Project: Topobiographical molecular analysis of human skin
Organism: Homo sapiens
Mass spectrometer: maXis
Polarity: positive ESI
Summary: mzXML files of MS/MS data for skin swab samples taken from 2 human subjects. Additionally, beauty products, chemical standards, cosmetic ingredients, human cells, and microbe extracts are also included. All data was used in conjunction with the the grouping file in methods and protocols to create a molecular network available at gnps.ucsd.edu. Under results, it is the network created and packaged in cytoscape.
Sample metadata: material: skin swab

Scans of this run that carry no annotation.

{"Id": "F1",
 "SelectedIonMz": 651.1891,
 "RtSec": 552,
 "mzs": [161.0918,229.1415,269.1393,293.9121,337.1016,338.1060,339.1088,365.1337,631.5114,634.5860,648.5244,649.4875,649.5392,649.6044],
 "intensities": [5,5,5,5,100,21,7,9,5,6,5,6,11,6]}

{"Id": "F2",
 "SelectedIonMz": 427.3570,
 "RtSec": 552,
 "mzs": [95.0864,142.9361,157.1147,162.0598,289.8940,295.2091,309.2761,310.2788,332.9095,366.1335,424.4126,425.2845,425.3388,425.3685],
 "intensities": [8,8,8,9,9,8,100,32,8,13,10,11,8,16]}

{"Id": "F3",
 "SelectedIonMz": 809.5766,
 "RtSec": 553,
 "mzs": [115.1086,173.1514,231.1928,233.1708,261.1082,282.2441,283.2645,337.0998,361.1782,365.1326,366.1369,465.3642,556.7684,563.4829],
 "intensities": [5,6,4,7,5,5,9,9,5,100,24,5,5,5]}

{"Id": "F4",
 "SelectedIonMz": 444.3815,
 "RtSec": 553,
 "mzs": [100.0884,107.9650,111.0796,112.9735,145.1179,149.0204,164.1293,169.0509,299.1645,309.2752,310.2810,311.2821,425.4048,427.3733],
 "intensities": [7,7,7,8,9,10,8,8,7,100,16,20,7,25]}

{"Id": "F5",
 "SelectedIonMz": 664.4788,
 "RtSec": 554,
 "mzs": [173.1508,232.1886,283.2707,325.2036,337.1053,365.1344,366.1363,425.2243,495.2622,655.9992,656.5055,657.0170,661.4966,662.5632],
 "intensities": [39,29,31,33,41,100,44,32,67,45,70,36,36,36]}

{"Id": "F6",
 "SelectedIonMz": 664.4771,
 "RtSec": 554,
 "mzs": [115.1103,117.0913,173.1514,175.1318,231.1939,233.1704,325.1965,330.2378,337.0969,365.1366,655.9965,656.4981,657.0034,661.4999],
 "intensities": [45,52,85,28,22,25,25,52,25,98,75,100,52,27]}

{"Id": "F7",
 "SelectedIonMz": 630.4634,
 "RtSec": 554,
 "mzs": [101.0601,111.0432,214.1548,255.1889,283.2575,284.2600,341.2660,342.2677,343.1756,469.3113,487.3242,613.4644,614.4745,615.4827],
 "intensities": [12,12,12,23,13,12,100,38,13,18,22,49,18,13]}

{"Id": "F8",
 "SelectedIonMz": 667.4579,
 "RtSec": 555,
 "mzs": [115.1103,117.0908,173.1519,231.1928,312.2970,365.1336,563.3791,655.9915,656.4872,657.0023,664.5088,664.9382,665.0088,665.5107],
 "intensities": [8,9,21,8,8,17,8,20,20,10,81,9,100,57]}

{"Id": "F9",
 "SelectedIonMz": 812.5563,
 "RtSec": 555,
 "mzs": [101.0574,173.1511,289.2297,327.2531,328.2590,337.1025,365.1343,366.1370,367.1436,487.3278,541.3701,809.6114,810.1159,810.6202],
 "intensities": [5,8,5,8,5,8,100,28,7,5,6,36,36,31]}

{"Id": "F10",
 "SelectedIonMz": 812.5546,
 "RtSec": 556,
 "mzs": [115.1081,117.0902,163.0740,173.1518,227.1899,337.1002,365.1337,366.1369,427.2971,561.4625,809.6155,809.7355,810.1162,810.6207],
 "intensities": [6,10,5,8,4,9,100,32,4,5,56,4,56,34]}

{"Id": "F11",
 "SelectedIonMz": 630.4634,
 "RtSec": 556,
 "mzs": [111.0434,255.1973,283.2617,284.2635,341.2640,342.2719,343.1678,469.3139,487.3241,561.4481,613.4650,614.4665,614.5200,627.4680],
 "intensities": [15,16,41,17,100,36,11,17,23,11,40,28,16,11]}

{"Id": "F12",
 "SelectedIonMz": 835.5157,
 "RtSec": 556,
 "mzs": [145.0643,173.1311,191.1376,227.1989,243.1764,256.1176,309.2761,330.7297,337.1007,365.1306,429.3258,495.2869,510.3190,833.6598],
 "intensities": [68,73,59,95,65,68,76,81,100,100,65,62,86,78]}

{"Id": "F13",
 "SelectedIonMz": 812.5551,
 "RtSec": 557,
 "mzs": [115.1100,173.1518,175.1313,231.1937,289.2343,337.1016,365.1327,366.1387,367.1399,499.3308,808.6694,809.6144,810.1163,810.6177],
 "intensities": [12,11,6,5,5,9,100,33,6,5,5,74,95,65]}

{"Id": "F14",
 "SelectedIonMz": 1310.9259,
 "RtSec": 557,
 "mzs": [135.0033,242.8725,322.1194,337.1125,344.0323,361.1404,365.1387,378.1570,465.3639,472.3421,702.4316,805.9973,923.7263,1307.9220],
 "intensities": [63,57,57,63,71,71,60,63,69,100,63,74,63,71]}

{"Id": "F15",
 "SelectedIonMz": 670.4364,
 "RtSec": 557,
 "mzs": [115.1083,173.1505,214.1538,231.1942,243.1732,365.1337,371.2301,658.4748,658.9695,659.4693,666.9869,667.4883,667.9904,668.4918],
 "intensities": [6,6,2,4,2,4,2,4,8,3,72,100,44,23]}

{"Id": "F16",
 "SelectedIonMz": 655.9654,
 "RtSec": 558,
 "mzs": [115.1115,117.0889,173.1525,231.1936,233.1733,269.7173,270.2177,272.1968,298.7382,301.7155,309.2755,337.1013,338.1069,386.3041],
 "intensities": [36,33,100,45,27,31,28,33,67,24,27,39,44,24]}

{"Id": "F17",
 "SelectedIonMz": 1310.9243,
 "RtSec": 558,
 "mzs": [115.1103,117.0898,118.0891,161.1349,196.0615,293.2108,320.0604,337.1200,339.2003,365.1326,367.1425,469.3282,715.5871,900.6845],
 "intensities": [65,71,74,62,68,71,62,62,85,100,65,68,71,71]}

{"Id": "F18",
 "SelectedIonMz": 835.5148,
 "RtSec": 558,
 "mzs": [175.1302,197.1152,227.1988,311.3060,327.7821,333.2581,337.1006,365.1312,399.9031,416.2322,455.3085,709.4064,832.5992,833.6024],
 "intensities": [31,31,31,35,46,45,36,38,36,31,46,100,47,34]}

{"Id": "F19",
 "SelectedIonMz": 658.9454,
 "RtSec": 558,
 "mzs": [115.1114,117.0899,173.1505,231.1945,243.1666,269.7177,298.7388,309.2753,327.7560,385.8015,655.4948,655.9961,656.4933,657.0020],
 "intensities": [25,47,70,45,21,20,34,23,22,20,21,100,74,64]}

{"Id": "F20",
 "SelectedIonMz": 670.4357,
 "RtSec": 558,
 "mzs": [115.1109,173.1522,214.1535,231.1934,272.1920,429.2807,543.3881,658.4682,658.9766,659.4861,666.9857,667.4882,667.9909,668.4926],
 "intensities": [3,5,4,3,2,2,2,4,2,3,64,100,41,14]}

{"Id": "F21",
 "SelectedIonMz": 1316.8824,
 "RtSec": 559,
 "mzs": [173.1510,299.0546,302.8174,342.0149,393.2086,457.1449,464.3314,470.9179,669.9612,709.8447,1311.9910,1312.9933,1313.5596,1314.0033],
 "intensities": [55,20,23,20,21,24,23,21,26,26,100,79,23,84]}

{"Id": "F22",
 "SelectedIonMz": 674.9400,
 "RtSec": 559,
 "mzs": [105.0319,241.2118,255.2294,283.2590,332.1450,337.1021,338.1139,343.1517,361.1786,365.1334,670.9732,671.4700,672.4785,672.5452],
 "intensities": [4,9,6,9,5,63,5,6,6,100,12,13,5,5]}

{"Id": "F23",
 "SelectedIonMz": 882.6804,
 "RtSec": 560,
 "mzs": [145.1206,217.1774,269.2433,289.2336,290.2373,361.2906,365.1323,366.1350,433.3564,505.4092,506.4085,577.4659,865.6982,878.7187],
 "intensities": [100,35,22,81,26,45,57,23,33,55,24,18,27,16]}

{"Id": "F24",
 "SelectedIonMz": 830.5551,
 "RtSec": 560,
 "mzs": [107.9648,111.0438,129.0511,216.1347,337.1066,341.2652,365.1328,495.2882,541.3715,669.9725,813.5639,814.5756,826.6267,828.1248],
 "intensities": [69,43,75,43,46,100,83,48,55,54,57,55,46,54]}

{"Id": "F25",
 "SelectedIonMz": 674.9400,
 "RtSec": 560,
 "mzs": [163.0721,173.1517,241.2089,255.2292,256.2337,283.2614,284.2644,337.1019,360.1758,365.1343,666.4481,670.9708,671.4766,672.4879],
 "intensities": [11,6,6,20,6,20,6,68,6,100,6,8,12,8]}

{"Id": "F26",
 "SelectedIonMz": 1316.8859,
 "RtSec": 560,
 "mzs": [115.1092,117.0864,231.1866,310.1152,365.1346,474.3098,517.9863,554.4622,601.4316,1311.9905,1312.9994,1313.9159,1313.9886,1314.9852],
 "intensities": [26,29,27,27,41,27,26,29,33,74,99,31,100,41]}

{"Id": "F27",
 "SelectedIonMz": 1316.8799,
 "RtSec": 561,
 "mzs": [119.0526,146.9093,181.1003,365.1358,439.8034,573.4669,636.4591,811.6473,823.8538,1311.9834,1312.9886,1313.1011,1314.0027,1314.9897],
 "intensities": [16,16,17,22,15,15,17,19,17,100,61,26,43,42]}

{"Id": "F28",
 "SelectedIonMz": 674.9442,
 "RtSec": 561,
 "mzs": [163.0711,255.2300,283.2612,284.2605,315.1188,337.1028,338.1051,343.1538,360.1815,361.1826,365.1349,670.9681,671.4690,672.4828],
 "intensities": [7,17,17,7,7,49,6,7,7,8,100,12,10,9]}

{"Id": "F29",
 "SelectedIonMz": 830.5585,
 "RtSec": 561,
 "mzs": [101.0587,111.0415,261.1074,327.2523,341.2673,349.2708,359.2581,365.1306,395.2575,541.3749,669.4217,687.4341,813.5851,828.6613],
 "intensities": [51,49,55,39,100,36,35,43,39,60,40,41,51,57]}

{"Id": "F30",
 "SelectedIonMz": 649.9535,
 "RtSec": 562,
 "mzs": [163.1527,173.1498,176.1315,225.2015,323.2912,333.1675,337.1027,338.1038,339.1093,365.1339,406.8312,562.4505,647.4272,647.4734],
 "intensities": [3,5,4,3,3,3,100,16,4,4,3,3,3,3]}

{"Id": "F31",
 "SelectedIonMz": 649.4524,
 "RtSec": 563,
 "mzs": [174.1737,232.2036,321.2066,337.1021,338.1051,339.1254,365.1362,367.1614,373.3013,409.2928,646.5176,646.5660,647.5121,647.6135],
 "intensities": [3,2,3,100,20,3,5,3,3,3,3,3,5,3]}

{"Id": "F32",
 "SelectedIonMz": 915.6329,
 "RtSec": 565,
 "mzs": [173.1505,175.1281,231.1901,323.2895,324.2988,365.1300,429.2884,469.3262,470.3310,471.3257,912.2075,912.7075,913.2170,913.7116],
 "intensities": [21,15,15,22,21,17,22,100,43,15,15,35,56,50]}

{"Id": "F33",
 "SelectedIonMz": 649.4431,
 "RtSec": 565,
 "mzs": [115.1079,173.1483,234.1649,255.2293,309.1290,337.1035,338.1077,365.1229,432.3421,561.4470,605.9703,645.9731,646.6006,647.4219],
 "intensities": [4,3,2,3,3,100,11,3,3,3,2,2,2,5]}

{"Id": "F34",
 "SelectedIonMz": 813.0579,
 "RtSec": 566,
 "mzs": [115.1099,117.0892,173.1526,175.1273,231.1946,233.1762,289.2361,365.1333,366.1353,809.6113,810.1160,810.6168,811.1176,811.4703],
 "intensities": [7,8,16,3,5,5,5,38,10,65,100,59,27,4]}

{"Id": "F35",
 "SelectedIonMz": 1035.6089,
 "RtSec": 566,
 "mzs": [136.0029,159.1144,215.1682,227.1714,535.4522,536.5109,563.3474,685.4513,695.3965,710.4113,909.5290,910.5165,1031.7288,1032.7416],
 "intensities": [48,54,52,50,50,52,77,52,67,52,100,65,62,79]}

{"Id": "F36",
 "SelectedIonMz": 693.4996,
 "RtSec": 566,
 "mzs": [109.0956,117.0894,125.0680,231.1895,243.1727,323.2404,337.1012,365.1303,520.4006,686.0107,690.5326,691.0402,691.5189,691.6000],
 "intensities": [59,76,65,63,61,61,100,69,74,76,61,86,76,71]}

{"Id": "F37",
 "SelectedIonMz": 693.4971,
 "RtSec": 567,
 "mzs": [115.1099,117.0891,118.0940,173.1534,231.1948,233.1712,255.2297,291.2160,337.1073,365.1317,685.0137,687.4836,690.6216,691.6292],
 "intensities": [75,89,66,100,57,54,86,58,62,89,94,60,58,69]}

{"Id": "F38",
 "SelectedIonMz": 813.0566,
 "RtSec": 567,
 "mzs": [115.1104,117.0889,173.1527,174.1546,175.1296,231.1933,232.1930,283.2592,337.1058,365.1324,809.6116,810.1132,810.6157,811.1198],
 "intensities": [12,9,25,7,6,7,5,5,5,20,64,100,73,22]}

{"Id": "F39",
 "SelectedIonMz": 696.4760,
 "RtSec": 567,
 "mzs": [115.1094,117.0908,173.1512,231.1973,381.1096,569.4733,685.0231,685.5100,686.0229,687.5003,693.5303,694.0319,694.5341,694.8545],
 "intensities": [12,20,17,13,12,11,17,23,12,14,96,100,78,18]}

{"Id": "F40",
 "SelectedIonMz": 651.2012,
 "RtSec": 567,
 "mzs": [115.1113,213.1774,255.2326,261.1042,337.1030,337.1942,338.1047,339.1049,365.1349,602.9491,647.5450,648.5768,649.4675,649.5392],
 "intensities": [2,2,2,3,100,3,20,3,3,2,2,3,10,6]}

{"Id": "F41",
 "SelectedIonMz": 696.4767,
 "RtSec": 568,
 "mzs": [115.1101,117.0885,173.1508,231.1975,365.1360,417.9786,685.0149,685.5143,686.5184,687.4937,688.0032,693.5303,694.0308,694.5338],
 "intensities": [4,5,9,3,3,3,8,5,4,5,3,77,100,35]}

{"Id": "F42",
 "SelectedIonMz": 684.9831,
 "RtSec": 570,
 "mzs": [115.1094,173.1528,175.1333,185.1142,231.1931,269.7163,337.1005,356.7866,365.1355,366.1445,367.1396,682.5665,682.6163,683.0211],
 "intensities": [36,100,53,38,57,57,33,36,65,59,45,39,34,49]}

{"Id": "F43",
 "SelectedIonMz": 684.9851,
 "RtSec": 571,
 "mzs": [115.1109,116.1149,173.1528,174.1556,175.1326,231.1946,269.7115,289.2346,298.7408,328.7587,365.1323,367.1398,682.4819,682.6316],
 "intensities": [50,31,100,36,36,99,48,38,26,25,73,38,25,38]}

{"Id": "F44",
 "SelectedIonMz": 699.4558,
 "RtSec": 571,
 "mzs": [115.1086,117.0892,173.1536,214.1523,231.1937,371.2368,427.2991,429.2785,687.4917,687.9942,696.0084,696.5105,697.0133,697.5135],
 "intensities": [5,2,8,4,3,2,2,2,4,3,59,100,57,20]}

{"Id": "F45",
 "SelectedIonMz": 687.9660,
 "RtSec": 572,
 "mzs": [115.1088,117.0866,173.1516,175.1305,231.1946,241.1995,269.7149,298.7384,327.7544,357.2839,387.2692,685.0175,685.5189,686.0162],
 "intensities": [44,51,100,27,46,33,29,40,27,27,34,95,85,62]}

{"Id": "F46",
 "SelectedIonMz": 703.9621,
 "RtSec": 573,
 "mzs": [163.0739,173.1506,261.1022,283.2605,284.2632,309.2791,343.1510,360.1798,365.1346,366.1375,699.9979,700.4876,701.5276,702.1790],
 "intensities": [13,4,4,9,3,4,8,6,100,18,5,3,8,4]}

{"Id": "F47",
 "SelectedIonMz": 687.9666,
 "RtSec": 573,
 "mzs": [115.1108,117.0883,173.1527,231.1962,232.1959,243.1775,269.7190,289.2350,298.7377,330.7389,359.2582,685.0139,685.5182,686.0232],
 "intensities": [26,23,66,26,17,29,46,24,26,18,17,100,89,34]}

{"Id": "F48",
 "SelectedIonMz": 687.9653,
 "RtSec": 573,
 "mzs": [115.1099,117.0905,173.1516,175.1293,231.1956,233.1724,269.7172,270.2193,289.2331,301.2151,327.7492,685.0187,685.5174,686.0182],
 "intensities": [42,14,74,20,26,21,16,15,17,15,15,61,100,44]}

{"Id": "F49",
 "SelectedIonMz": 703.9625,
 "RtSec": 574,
 "mzs": [163.0709,173.1514,227.1991,281.2449,283.2614,309.2780,343.1528,365.1347,366.1370,695.8482,699.9870,700.9903,701.1958,701.5471],
 "intensities": [7,4,4,4,4,8,5,100,10,3,4,4,4,4]}

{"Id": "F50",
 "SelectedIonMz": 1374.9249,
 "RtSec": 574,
 "mzs": [173.1495,261.1149,269.8677,448.1227,457.1958,533.2200,553.4011,555.1798,785.7784,887.2173,1035.8560,1370.0300,1371.0369,1372.0417],
 "intensities": [54,48,44,39,43,46,44,41,39,46,44,89,100,46]}

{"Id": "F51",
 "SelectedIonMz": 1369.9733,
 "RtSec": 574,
 "mzs": [115.1084,117.0881,123.9410,157.1193,173.1518,175.1613,293.1794,308.2620,365.1257,371.0757,454.2022,515.1344,589.4755,599.4480],
 "intensities": [100,54,39,36,47,33,31,39,57,33,34,36,54,33]}

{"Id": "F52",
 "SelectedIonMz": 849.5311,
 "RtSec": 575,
 "mzs": [111.0431,207.0340,216.1315,364.2292,365.1368,406.0162,575.5013,578.3764,579.5415,698.4771,723.4366,846.6156,846.7945,847.6193],
 "intensities": [100,45,63,45,48,45,47,57,47,72,48,55,43,82]}

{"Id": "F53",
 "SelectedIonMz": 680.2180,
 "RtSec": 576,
 "mzs": [233.1724,269.7169,337.1026,338.1044,365.1326,366.1359,367.1391,676.6074,677.4962,677.6063,678.4974],
 "intensities": [2,2,56,12,100,26,4,4,2,4,4]}

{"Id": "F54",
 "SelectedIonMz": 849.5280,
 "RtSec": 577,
 "mzs": [187.1214,229.1422,241.0730,283.2568,337.1034,365.1361,577.3611,698.4866,723.4290,846.1097,846.6158,846.6646,846.7010,847.6351],
 "intensities": [43,40,41,79,56,68,56,62,54,41,51,46,59,100]}

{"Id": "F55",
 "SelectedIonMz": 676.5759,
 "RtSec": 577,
 "mzs": [163.0750,175.1353,177.0881,233.0726,233.1727,241.2121,255.2281,269.2479,283.2584,284.2642,337.1036,338.1037,365.1351,366.1395],
 "intensities": [9,4,5,5,5,9,8,9,6,4,49,15,100,10]}

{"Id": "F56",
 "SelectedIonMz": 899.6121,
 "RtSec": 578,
 "mzs": [115.1117,117.0898,173.1533,175.1335,231.1953,233.1727,337.1053,365.1359,427.3020,896.5410,896.6778,897.1799,897.6821,897.7822],
 "intensities": [23,18,38,17,29,27,52,18,19,17,100,97,73,21]}

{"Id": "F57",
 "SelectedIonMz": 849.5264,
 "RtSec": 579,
 "mzs": [129.0544,252.8985,261.1003,309.1190,337.1027,365.1323,366.1389,509.3075,537.7244,577.3745,846.6157,846.7572,847.6301,847.6575],
 "intensities": [41,53,53,44,100,60,39,40,40,49,63,44,41,35]}

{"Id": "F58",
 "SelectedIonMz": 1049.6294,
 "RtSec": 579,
 "mzs": [116.0818,123.9393,159.0948,321.8666,325.0777,365.1391,397.2522,484.3528,709.3989,923.5382,1045.7130,1045.7603,1046.6913,1046.7406],
 "intensities": [56,59,56,62,56,56,59,59,79,74,95,100,62,72]}

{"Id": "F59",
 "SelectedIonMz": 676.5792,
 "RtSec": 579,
 "mzs": [117.0915,163.0711,255.2288,281.2468,283.2610,284.2649,307.2608,311.2865,337.1021,338.1065,365.1342,366.1370,659.5860,674.5895],
 "intensities": [5,5,12,5,14,5,5,4,74,13,100,22,5,5]}

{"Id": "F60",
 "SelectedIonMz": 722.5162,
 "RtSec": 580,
 "mzs": [115.1093,173.1560,233.1678,282.2399,283.2567,307.2604,332.1555,337.1061,379.1542,381.1089,382.1089,714.0441,720.5399,720.6379],
 "intensities": [37,100,36,47,65,38,34,43,39,81,34,56,44,72]}

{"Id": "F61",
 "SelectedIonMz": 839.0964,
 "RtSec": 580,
 "mzs": [115.1100,117.0870,173.1517,174.1574,269.2437,307.2582,309.2781,365.1333,366.1370,550.4795,689.4559,834.6848,836.5659,836.7244],
 "intensities": [53,31,26,34,100,22,42,65,30,24,22,26,28,32]}

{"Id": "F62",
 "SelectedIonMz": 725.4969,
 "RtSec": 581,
 "mzs": [115.1123,117.0871,173.1530,174.1519,231.1929,270.2236,323.2874,337.0983,365.1327,714.0340,722.5492,722.6611,723.0526,723.5532],
 "intensities": [8,9,14,8,8,9,9,17,12,12,100,10,81,49]}

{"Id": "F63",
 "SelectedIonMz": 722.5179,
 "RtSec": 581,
 "mzs": [115.1123,117.0890,173.1510,174.1610,175.1323,220.2110,231.1912,283.2711,307.2584,381.0999,536.3922,714.0283,720.2084,720.6316],
 "intensities": [50,34,100,38,56,33,54,40,40,33,44,52,44,63]}

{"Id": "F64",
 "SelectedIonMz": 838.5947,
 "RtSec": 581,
 "mzs": [107.9691,115.1102,117.0900,157.0824,173.1501,227.2019,269.2441,270.2488,289.2277,521.4409,554.4256,835.7014,836.7120,836.7543],
 "intensities": [48,55,60,43,80,100,89,45,64,75,47,43,52,75]}

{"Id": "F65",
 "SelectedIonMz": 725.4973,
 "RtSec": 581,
 "mzs": [115.1111,117.0897,173.1527,175.1288,231.1957,337.1008,365.1378,714.0360,714.5492,717.0115,722.5485,722.6471,723.0527,723.5510],
 "intensities": [6,7,13,8,7,8,5,7,6,4,100,4,84,29]}

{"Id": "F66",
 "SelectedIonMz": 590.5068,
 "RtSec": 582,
 "mzs": [125.9414,199.1709,209.1885,213.1552,227.1990,255.2303,256.2358,269.2474,283.2597,284.2700,337.1006,337.9638,365.1354,389.3310],
 "intensities": [9,11,8,8,12,100,17,12,54,9,15,8,12,9]}

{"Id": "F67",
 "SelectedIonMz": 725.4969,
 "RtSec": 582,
 "mzs": [115.1104,117.0903,173.1528,175.1301,233.1719,337.1043,714.0424,714.5390,715.0370,722.0516,722.5526,722.6803,723.0547,723.5555],
 "intensities": [9,8,8,7,7,4,6,7,4,4,100,3,92,49]}

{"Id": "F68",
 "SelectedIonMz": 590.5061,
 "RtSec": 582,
 "mzs": [199.1705,227.1983,237.2329,243.9400,255.2299,256.2330,283.2620,297.2800,337.1073,365.1411,571.5332,573.4985,588.4131,588.5493],
 "intensities": [21,16,12,13,100,36,61,25,14,11,18,23,12,19]}

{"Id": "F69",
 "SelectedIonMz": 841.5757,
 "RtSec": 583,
 "mzs": [115.1124,117.0915,173.1511,228.2030,231.1929,233.1687,269.2424,337.1059,341.2648,365.1353,838.6334,838.7237,839.1380,839.6422],
 "intensities": [10,16,39,11,19,14,10,13,12,10,100,12,88,64]}

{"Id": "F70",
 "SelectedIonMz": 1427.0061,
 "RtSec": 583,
 "mzs": [117.0942,173.1523,211.0505,216.9369,220.9909,255.2341,266.8845,338.1016,392.8856,518.1959,616.0756,624.4535,660.4509,1219.7084],
 "intensities": [49,100,53,51,53,56,49,51,51,51,58,53,53,56]}

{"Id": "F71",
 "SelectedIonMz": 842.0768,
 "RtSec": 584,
 "mzs": [115.1100,117.0874,163.1427,173.1511,185.1314,227.1991,233.1773,234.1744,291.2129,615.4908,838.6364,839.1353,839.6398,840.1370],
 "intensities": [20,15,7,22,9,10,11,9,8,8,100,67,77,52]}

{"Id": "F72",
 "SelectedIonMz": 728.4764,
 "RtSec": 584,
 "mzs": [173.1515,214.1538,232.2010,369.2708,445.3051,679.4420,717.5063,717.5483,724.5481,725.0286,725.5322,726.0330,726.4366,726.5348],
 "intensities": [6,3,4,4,3,3,6,3,3,59,100,41,3,22]}

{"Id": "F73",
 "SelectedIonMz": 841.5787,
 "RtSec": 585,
 "mzs": [115.1106,117.0891,173.1527,175.1315,231.1950,233.1767,241.2140,269.2479,289.2343,337.0961,341.2685,838.6360,839.1400,839.6411],
 "intensities": [11,12,12,13,13,9,5,5,5,4,5,63,100,45]}

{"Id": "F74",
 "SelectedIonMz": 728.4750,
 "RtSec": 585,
 "mzs": [115.1102,173.1525,214.1544,231.1960,272.1940,309.2787,311.2220,359.2534,365.1349,724.5563,725.0319,725.5314,726.0344,726.5334],
 "intensities": [8,6,3,3,5,5,4,3,3,3,87,100,66,23]}

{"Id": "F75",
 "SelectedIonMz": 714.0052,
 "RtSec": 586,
 "mzs": [115.1113,173.1524,177.0882,231.1955,233.1723,250.2077,269.7125,298.7379,309.2206,309.2765,327.7637,356.7779,365.1421,711.5686],
 "intensities": [40,94,56,69,80,48,64,46,41,41,52,40,43,100]}

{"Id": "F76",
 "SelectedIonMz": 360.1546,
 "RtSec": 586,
 "mzs": [105.0322,106.0352,163.0746,164.0776],
 "intensities": [23,5,100,18]}

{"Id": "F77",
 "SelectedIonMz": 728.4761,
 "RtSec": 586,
 "mzs": [115.1107,173.1512,231.1944,272.1986,309.2795,429.2813,430.2793,717.0176,724.5499,725.0304,725.5322,725.9298,726.0328,726.5352],
 "intensities": [8,7,4,4,3,3,3,5,3,67,100,3,67,20]}

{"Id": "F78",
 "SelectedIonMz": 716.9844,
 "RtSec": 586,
 "mzs": [101.0976,115.1080,117.0898,173.1520,233.1707,269.7168,272.1886,356.7779,377.1943,487.3374,630.5347,714.0436,714.5380,715.0457],
 "intensities": [24,54,54,81,28,58,30,33,29,26,24,59,100,30]}

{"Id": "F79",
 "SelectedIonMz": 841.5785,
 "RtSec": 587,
 "mzs": [115.1104,117.0908,173.1510,185.1301,231.1947,233.1702,337.1013,365.1424,429.2897,728.0080,838.6346,839.1354,839.3275,839.6395],
 "intensities": [6,5,13,5,8,6,4,4,3,4,100,88,4,58]}

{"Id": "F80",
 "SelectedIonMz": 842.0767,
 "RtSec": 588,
 "mzs": [115.1109,117.0917,173.1516,175.1327,231.1949,233.1708,269.7149,365.1366,429.2803,838.1235,838.6356,839.1379,839.6379,840.1420],
 "intensities": [14,10,30,10,11,10,8,13,10,7,92,100,72,31]}

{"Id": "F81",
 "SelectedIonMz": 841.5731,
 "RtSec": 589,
 "mzs": [115.1106,117.0936,173.1529,231.1952,327.7575,365.1323,369.2635,387.2745,831.1175,838.6376,838.7687,839.1372,839.6413,839.8983],
 "intensities": [13,11,18,14,5,7,6,6,6,100,8,90,71,6]}

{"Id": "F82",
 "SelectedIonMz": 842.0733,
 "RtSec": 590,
 "mzs": [115.1098,117.0888,173.1502,231.1966,233.1696,337.0987,365.1361,667.6223,830.1262,838.6335,839.1357,839.6412,839.7388,840.1386],
 "intensities": [21,13,20,8,10,6,8,7,7,100,98,65,8,26]}

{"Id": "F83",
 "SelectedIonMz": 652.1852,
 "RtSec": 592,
 "mzs": [122.0669,141.1092,161.0589,171.1405,224.1133,261.1111,265.1345,335.1911,337.1014,338.1068,339.1061,356.8831,365.1321,405.3038],
 "intensities": [6,5,5,5,6,8,5,7,100,34,9,5,9,5]}

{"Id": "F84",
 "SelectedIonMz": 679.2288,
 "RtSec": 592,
 "mzs": [91.0567,117.0670,173.1491,184.1142,322.8724,337.1018,338.1049,339.1041,357.7815,365.0938,365.1346,366.1336,367.1375,677.6124],
 "intensities": [3,3,6,3,3,55,11,5,5,4,100,27,3,7]}

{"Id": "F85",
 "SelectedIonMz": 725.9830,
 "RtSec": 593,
 "mzs": [115.1102,173.1522,214.1504,231.1939,233.1725,243.1752,269.7169,272.1930,289.2353,301.2141,347.2756,722.5503,723.0507,723.5541],
 "intensities": [34,100,29,36,19,25,30,17,24,21,19,43,47,29]}

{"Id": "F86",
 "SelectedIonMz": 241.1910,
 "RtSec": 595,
 "mzs": [95.0825,105.0677,141.1219,142.9670,160.9859,163.0719,164.0740,180.8646,181.8821,184.8817,199.0823,210.9238,212.1433,239.2608],
 "intensities": [61,68,46,43,46,100,57,46,43,43,52,81,48,44]}

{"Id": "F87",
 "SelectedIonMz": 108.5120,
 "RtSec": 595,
 "mzs": [89.0073,91.0037,92.0098,98.9587,100.0065,101.0104],
 "intensities": [100,100,78,78,93,89]}

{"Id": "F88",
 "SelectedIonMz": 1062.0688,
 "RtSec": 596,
 "mzs": [112.0861,141.1116,142.1123,157.1021,231.0445,289.1800,550.6021,668.6135,723.2225,806.0588,888.0806,897.3415,900.9602,913.3316],
 "intensities": [16,100,11,8,8,7,7,7,7,7,7,7,7,7]}

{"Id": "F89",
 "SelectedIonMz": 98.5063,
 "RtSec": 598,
 "mzs": [88.3511,89.0082,89.5053,90.0070],
 "intensities": [17,47,100,19]}

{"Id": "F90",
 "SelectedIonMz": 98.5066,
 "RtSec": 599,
 "mzs": [86.1782,88.5083,89.5065,90.0033,91.5014,98.5105],
 "intensities": [5,6,40,7,8,100]}

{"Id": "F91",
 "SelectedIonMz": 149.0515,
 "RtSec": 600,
 "mzs": [105.0320,107.9506,112.9539,114.9621,116.9707,126.9657,129.9307,130.0082,130.9656,131.9692,132.0020,132.9721,146.0286,146.9623],
 "intensities": [100,13,25,12,9,11,13,31,33,20,9,11,10,9]}

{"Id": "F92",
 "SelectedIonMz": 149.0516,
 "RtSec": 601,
 "mzs": [90.8976,93.0670,105.0269,107.0756,112.9534,122.0219,124.0064,128.9408,129.9984,130.9583,132.9423,145.9809,146.0818,149.0517],
 "intensities": [6,6,46,6,11,7,7,6,9,17,7,7,8,100]}
